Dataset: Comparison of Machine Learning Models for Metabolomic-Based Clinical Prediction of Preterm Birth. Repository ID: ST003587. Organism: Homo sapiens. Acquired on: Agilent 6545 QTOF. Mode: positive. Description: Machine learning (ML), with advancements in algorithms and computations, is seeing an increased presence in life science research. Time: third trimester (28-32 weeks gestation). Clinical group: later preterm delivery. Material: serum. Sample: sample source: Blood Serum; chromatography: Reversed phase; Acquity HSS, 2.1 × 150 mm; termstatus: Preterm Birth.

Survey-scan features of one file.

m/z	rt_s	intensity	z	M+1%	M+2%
209.089	78	1.2e3	-	-	-
139.074	78	1.0e3	-	-	-
226.068	78	8.1e2	-	-	-
148.041	78	7.2e2	-	-	-
89.070	78	4.5e3	-	-	-
245.099	78	3.3e3	-	-	-
185.041	78	8.3e2	-	-	-
130.525	78	7.3e2	-	-	-
176.030	78	8.8e2	-	-	-
254.099	78	7.5e2	-	-	-
242.138	78	7.4e2	-	-	-
138.052	79	2.9e3	-	-	-
234.999	79	8.2e2	-	-	-
244.993	79	4.6e3	-	-	-
193.974	79	1.0e3	-	-	-
357.007	79	9.3e2	-	-	-
159.027	80	5.4e3	-	-	-
337.040	80	3.5e3	1	10	-
115.075	82	8.1e2	-	-	-
229.067	83	4.8e3	-	-	-
200.089	83	3.5e3	-	-	-
216.049	83	1.4e3	-	-	-
262.095	84	7.8e2	-	-	-
215.069	84	2.7e3	-	-	-
213.036	84	1.5e3	-	-	-
176.066	84	1.3e3	-	-	-
269.053	85	2.9e3	-	-	-
286.043	85	8.6e2	-	-	-
186.037	86	9.2e2	-	-	-
259.024	86	1.2e3	-	-	-
191.971	87	9.0e2	-	-	-
137.019	87	1.2e3	-	-	-
94.504	88	1.1e3	-	-	-
117.054	88	1.4e3	-	-	-
241.068	88	9.5e2	-	-	-
201.073	89	1.9e3	-	-	-
244.080	89	1.1e3	-	-	-
88.932	89	1.0e3	-	-	-
172.060	89	1.5e3	-	-	-
163.016	89	7.7e2	-	-	-
86.517	90	2.2e3	-	-	-
146.117	90	1.0e3	-	-	-
219.017	90	9.9e2	-	-	-
249.027	91	1.4e3	-	-	-
224.127	91	9.1e2	-	-	-
143.118	91	8.5e2	-	-	-
176.029	91	9.7e2	-	-	-
175.059	91	8.5e2	-	-	-
225.059	91	1.1e3	-	-	-
228.083	92	2.7e3	-	-	-
162.997	92	9.5e2	-	-	-
213.123	92	3.8e3	-	-	-
215.088	92	3.6e3	-	-	-
327.190	92	1.5e3	-	-	-
201.030	92	1.1e3	-	-	-
269.185	92	9.1e2	-	-	-
196.096	93	1.1e3	-	-	-
179.048	93	8.6e2	-	-	-
250.104	93	2.5e3	1	19	-
137.045	93	2.0e3	-	-	-
291.069	94	4.5e3	1	11	-
316.135	94	3.6e3	1	13	-
285.177	94	7.4e2	-	-	-
280.091	94	1.6e3	-	-	-
176.066	94	4.8e3	1	9	-
393.189	94	8.7e2	-	-	-
154.084	95	2.8e3	-	-	-
100.075	95	9.0e2	-	-	-
217.154	95	8.4e2	-	-	-
216.054	95	1.3e3	-	-	-
282.190	95	8.0e2	-	-	-
128.070	95	5.4e3	-	-	-
109.076	95	2.9e3	-	-	-
242.100	95	1.0e3	-	-	-
312.119	95	9.6e2	-	-	-
232.026	95	7.9e2	-	-	-
262.095	96	2.2e3	-	-	-
163.047	96	2.0e3	-	-	-
354.142	96	7.4e2	-	-	-
365.140	96	1.1e3	-	-	-
261.093	97	5.0e3	-	-	-
145.033	97	1.1e3	-	-	-
260.112	98	2.1e3	-	-	-
234.133	98	1.7e3	-	-	-
98.059	99	1.2e3	-	-	-
212.089	99	5.8e3	1	8	-
138.053	99	2.5e3	-	-	-
155.118	99	1.0e3	-	-	-
182.079	99	3.4e3	1	13	-
252.089	100	1.1e3	-	-	-
144.113	100	2.3e3	-	-	-
124.075	100	1.3e3	-	-	-
251.135	101	1.2e3	-	-	-
200.060	101	8.4e2	-	-	-
241.067	101	1.5e3	-	-	-
150.052	102	2.5e3	1	9	-
203.088	102	1.5e3	-	-	-
174.052	102	7.2e2	-	-	-
187.057	103	3.4e3	-	-	-
97.969	103	1.1e3	-	-	-
152.070	103	3.1e3	-	-	-
182.985	103	1.1e3	-	-	-
88.076	103	1.5e3	-	-	-
153.065	104	4.4e3	1	9	-
204.123	104	2.9e3	-	-	-
200.128	104	2.6e3	-	-	-
225.123	104	1.5e3	-	-	-
165.063	104	1.2e3	-	-	-
247.105	104	9.3e2	-	-	-
245.099	104	2.9e3	1	17	-
146.117	104	1.8e3	-	-	-
96.044	104	8.1e2	-	-	-
240.083	104	8.9e2	-	-	-
185.078	105	2.6e3	-	-	-
184.058	105	1.3e3	-	-	-
222.110	105	7.2e2	-	-	-
185.041	105	8.2e2	-	-	-
213.073	106	4.2e3	-	-	-
162.036	106	2.2e3	-	-	-
323.063	106	8.3e2	-	-	-
175.059	106	4.0e3	-	-	-
237.034	106	2.4e3	-	-	-
221.060	107	7.8e2	-	-	-
155.068	107	5.4e3	-	-	-
133.051	107	3.2e3	-	-	-
184.027	107	2.4e3	-	-	-
275.047	107	3.7e3	1	8	-
395.058	107	3.6e3	1	13	-
361.077	107	3.4e3	1	12	-
109.023	107	2.1e3	-	-	-
112.990	107	1.7e3	-	-	-
164.920	107	1.5e3	-	-	-
169.057	107	1.4e3	-	-	-
253.066	107	1.2e3	-	-	-
521.087	107	8.6e2	-	-	-
227.052	107	8.2e2	-	-	-
132.044	107	7.6e2	-	-	-
277.094	107	7.2e2	-	-	-
113.963	108	5.7e3	-	-	-
247.048	108	4.2e3	1	8	-
327.094	108	1.8e3	-	-	-
281.053	108	1.2e3	-	-	-
303.035	108	1.0e3	-	-	-
233.059	108	8.7e2	-	-	-
262.013	108	8.0e2	-	-	-
269.030	108	4.0e3	1	9	-
72.937	108	2.3e3	-	-	-
293.053	108	2.0e3	-	-	-
190.045	108	1.7e3	-	-	-
339.095	108	1.4e3	-	-	-
181.989	108	1.3e3	-	-	-
238.104	108	1.2e3	-	-	-
115.075	108	1.2e3	-	-	-
219.053	108	1.1e3	-	-	-
210.988	108	9.9e2	-	-	-
320.025	108	9.6e2	-	-	-
351.095	108	9.2e2	-	-	-
288.074	108	8.2e2	-	-	-
373.077	108	7.8e2	-	-	-
127.036	108	7.5e2	-	-	-
225.054	108	7.4e2	-	-	-
69.033	108	2.1e3	-	-	-
143.001	108	1.1e3	-	-	-
69.515	108	9.5e2	-	-	-
236.050	108	9.3e2	-	-	-
250.012	108	8.7e2	-	-	-
166.017	109	3.1e3	-	-	-
193.997	109	2.7e3	-	-	-
241.026	109	8.0e2	-	-	-
97.991	109	2.2e3	-	-	-
107.541	109	7.6e2	-	-	-
56.964	109	1.5e3	-	-	-
179.079	110	7.7e2	-	-	-
293.089	111	2.8e3	1	16	-
216.123	111	1.7e3	-	-	-
189.051	111	1.3e3	-	-	-
203.138	111	4.8e3	1	11	-
299.107	111	9.4e2	-	-	-
201.073	111	2.7e3	-	-	-
141.049	111	1.8e3	-	-	-
252.038	112	1.1e3	-	-	-
151.096	112	5.4e3	1	8	-
103.086	112	1.1e3	-	-	-
89.059	112	7.8e2	-	-	-
284.112	113	2.1e3	-	-	-
168.122	113	9.7e2	-	-	-
297.090	113	1.1e3	-	-	-
255.083	113	1.6e3	-	-	-
217.097	114	2.3e3	1	20	-
133.033	114	1.2e3	-	-	-
125.068	114	8.2e2	-	-	-
259.078	115	5.7e3	1	10	-
157.047	115	2.6e3	-	-	-
137.998	115	1.0e3	-	-	-
116.016	115	3.1e3	-	-	-
275.109	115	3.8e3	1	12	-
210.073	116	2.2e3	-	-	-
124.544	116	7.3e2	-	-	-
219.017	116	7.2e2	-	-	-
235.034	116	2.8e3	-	-	-
303.103	116	1.4e3	-	-	-
149.037	116	1.3e3	-	-	-
220.058	116	7.3e2	-	-	-
293.146	116	2.3e3	-	-	-
138.053	117	8.3e2	-	-	-
223.105	118	3.9e3	-	-	-
196.094	118	1.0e3	-	-	-
269.112	118	7.4e2	-	-	-
90.091	118	1.6e3	-	-	-
100.075	118	2.1e3	-	-	-
184.094	118	1.2e3	-	-	-
166.040	119	1.3e3	-	-	-
217.038	119	1.4e3	-	-	-
245.062	119	1.1e3	-	-	-
315.041	119	1.0e3	-	-	-
139.033	119	5.3e3	-	-	-
181.058	119	1.6e3	-	-	-
93.010	119	1.3e3	-	-	-
359.066	119	1.1e3	-	-	-
159.076	119	8.3e2	-	-	-
113.523	120	2.4e3	-	-	-
231.017	120	9.4e2	-	-	-
277.058	120	1.6e3	-	-	-
204.123	120	5.3e3	1	9	-
162.058	120	1.8e3	-	-	-
225.073	120	9.9e2	-	-	-
145.033	121	1.6e3	-	-	-
343.171	121	1.4e3	1	22	-
223.082	121	1.4e3	-	-	-
141.071	121	1.9e3	-	-	-
182.078	121	1.8e3	-	-	-
183.062	122	1.5e3	-	-	-
273.093	122	1.3e3	-	-	-
247.072	122	7.3e2	-	-	-
418.191	123	1.3e3	-	-	-
239.077	123	2.0e3	-	-	-
235.136	123	1.5e3	-	-	-
262.127	124	2.8e3	1	16	-
253.117	124	1.9e3	1	21	-
188.128	124	1.2e3	-	-	-
246.133	124	1.2e3	-	-	-
195.063	125	1.1e3	-	-	-
88.076	125	1.4e3	-	-	-
83.085	125	7.6e2	-	-	-
144.047	126	1.1e3	-	-	-
159.065	128	7.8e2	-	-	-
198.074	128	7.6e2	-	-	-
158.027	128	1.0e3	-	-	-
156.026	129	1.0e3	-	-	-
122.096	130	1.5e3	-	-	-
166.047	130	1.1e3	-	-	-
168.062	130	2.1e3	-	-	-
156.063	130	1.5e3	-	-	-
216.047	130	8.8e2	-	-	-
141.958	131	4.6e3	1	7	-
191.078	131	1.3e3	-	-	-
187.094	131	9.4e2	-	-	-
227.052	131	1.2e3	-	-	-
289.124	132	1.8e3	1	16	-
163.033	132	7.9e2	-	-	-
101.059	132	2.1e3	-	-	-
248.112	132	1.1e3	-	-	-
210.073	133	9.3e2	-	-	-
162.021	133	8.8e2	-	-	-
263.020	133	7.2e2	-	-	-
247.048	133	3.7e3	-	-	-
98.518	134	1.7e3	-	-	-
277.065	134	1.4e3	-	-	-
136.028	134	9.0e2	-	-	-
99.044	135	4.0e3	-	-	-
155.001	135	5.4e3	-	-	-
124.028	135	5.3e3	-	-	-
299.047	135	1.5e3	-	-	-
240.083	135	1.4e3	-	-	-
162.091	135	8.3e2	-	-	-
212.000	135	8.3e2	-	-	-
139.036	135	3.9e3	-	-	-
267.133	135	9.9e2	-	-	-
204.123	136	2.1e3	-	-	-
137.060	136	7.4e2	-	-	-
193.045	137	1.1e3	-	-	-
98.059	137	7.4e2	-	-	-
113.060	138	1.0e3	-	-	-
146.063	138	1.6e3	-	-	-
183.062	138	1.5e3	-	-	-
143.067	139	5.4e3	-	-	-
247.128	140	1.0e3	-	-	-
213.073	140	6.0e3	1	11	-
104.008	140	9.7e2	-	-	-
89.507	140	5.5e3	-	-	-
237.110	140	1.2e3	-	-	-
203.088	141	2.6e3	-	-	-
152.069	142	2.1e3	-	-	-
180.063	142	8.4e2	-	-	-
156.063	142	2.6e3	-	-	-
149.020	143	1.6e3	-	-	-
155.068	143	8.8e2	-	-	-
188.123	143	9.5e2	-	-	-
111.091	145	4.9e3	1	7	-
228.088	145	1.1e3	-	-	-
102.091	145	8.8e2	-	-	-
161.049	146	7.2e2	-	-	-
188.127	146	1.3e3	-	-	-
242.099	146	9.0e2	-	-	-
228.969	146	8.9e2	-	-	-
246.102	147	9.0e2	-	-	-
203.023	147	7.2e2	-	-	-
142.938	147	7.5e2	-	-	-
239.138	147	7.4e2	-	-	-
334.172	148	9.9e2	-	-	-
136.075	148	9.7e2	-	-	-
229.104	148	7.5e2	-	-	-
163.034	149	4.0e3	-	-	-
209.092	149	4.1e3	-	-	-
202.143	149	3.0e3	-	-	-
215.052	149	2.2e3	-	-	-
260.149	149	1.5e3	-	-	-
141.052	149	1.2e3	-	-	-
305.085	149	7.6e2	-	-	-
187.094	149	3.9e3	1	9	-
223.082	149	1.1e3	-	-	-
126.055	149	8.7e2	-	-	-
216.123	150	9.8e2	-	-	-
275.109	151	3.4e3	1	15	-
306.149	151	1.4e3	-	-	-
226.105	152	9.1e2	-	-	-
256.115	152	8.6e2	-	-	-
188.068	153	4.9e3	-	-	-
172.097	153	1.2e3	-	-	-
167.067	153	2.4e3	-	-	-
283.164	153	1.3e3	-	-	-
107.049	154	5.4e3	1	9	-
119.072	154	1.3e3	-	-	-
93.070	154	2.2e3	-	-	-
250.038	154	1.1e3	-	-	-
471.229	154	9.1e2	-	-	-
105.044	154	7.7e2	-	-	-
149.059	154	5.1e3	-	-	-
91.054	154	4.3e3	-	-	-
77.038	154	4.0e3	-	-	-
210.049	154	2.8e3	-	-	-
118.065	154	1.4e3	-	-	-
324.160	154	1.2e3	-	-	-
243.083	155	2.9e3	-	-	-
225.123	155	2.2e3	1	19	-
102.046	155	2.1e3	-	-	-
282.119	155	1.7e3	-	-	-
105.070	155	1.2e3	-	-	-
98.059	156	9.4e2	-	-	-
328.138	156	2.5e3	-	-	-
189.043	157	3.0e3	-	-	-
175.107	157	2.1e3	-	-	-
87.080	157	1.5e3	-	-	-
118.046	157	1.7e3	-	-	-
310.127	157	9.7e2	-	-	-
92.535	158	1.2e3	-	-	-
187.057	158	1.3e3	-	-	-
193.045	159	7.1e2	-	-	-
113.059	159	9.8e2	-	-	-
203.052	160	4.3e3	1	8	-
211.057	161	1.5e3	-	-	-
199.076	161	1.1e3	-	-	-
159.065	161	8.8e2	-	-	-
173.080	162	2.0e3	-	-	-
158.117	162	3.2e3	1	10	-
90.091	162	1.7e3	-	-	-
204.123	162	2.4e3	1	14	-
214.076	163	3.4e3	-	-	-
133.105	163	7.7e2	-	-	-
114.091	163	1.1e3	-	-	-
261.059	164	1.1e3	-	-	-
270.144	164	7.8e2	-	-	-
186.073	166	1.4e3	-	-	-
169.083	166	1.4e3	-	-	-
180.101	166	1.1e3	-	-	-
187.094	166	1.9e3	-	-	-
274.127	166	2.0e3	-	-	-
215.088	167	3.0e3	-	-	-
139.075	167	1.5e3	-	-	-
100.017	167	8.7e2	-	-	-
296.109	167	7.5e2	-	-	-
181.086	167	7.4e2	-	-	-
326.242	167	7.2e2	-	-	-
146.041	168	9.3e2	-	-	-
68.993	168	4.1e3	-	-	-
120.531	168	1.2e3	-	-	-
319.098	168	1.0e3	-	-	-
97.065	168	1.0e3	-	-	-
249.126	168	8.5e2	-	-	-
205.044	168	4.4e3	1	8	-
195.063	168	2.2e3	1	14	-
165.052	168	8.2e2	-	-	-
139.006	168	7.7e2	-	-	-
240.122	170	7.5e2	-	-	-
185.042	170	4.0e3	1	9	-
269.148	170	1.1e3	-	-	-
224.126	170	1.1e3	-	-	-
155.118	171	1.3e3	-	-	-
239.088	171	1.2e3	-	-	-
185.078	171	3.8e3	-	-	-
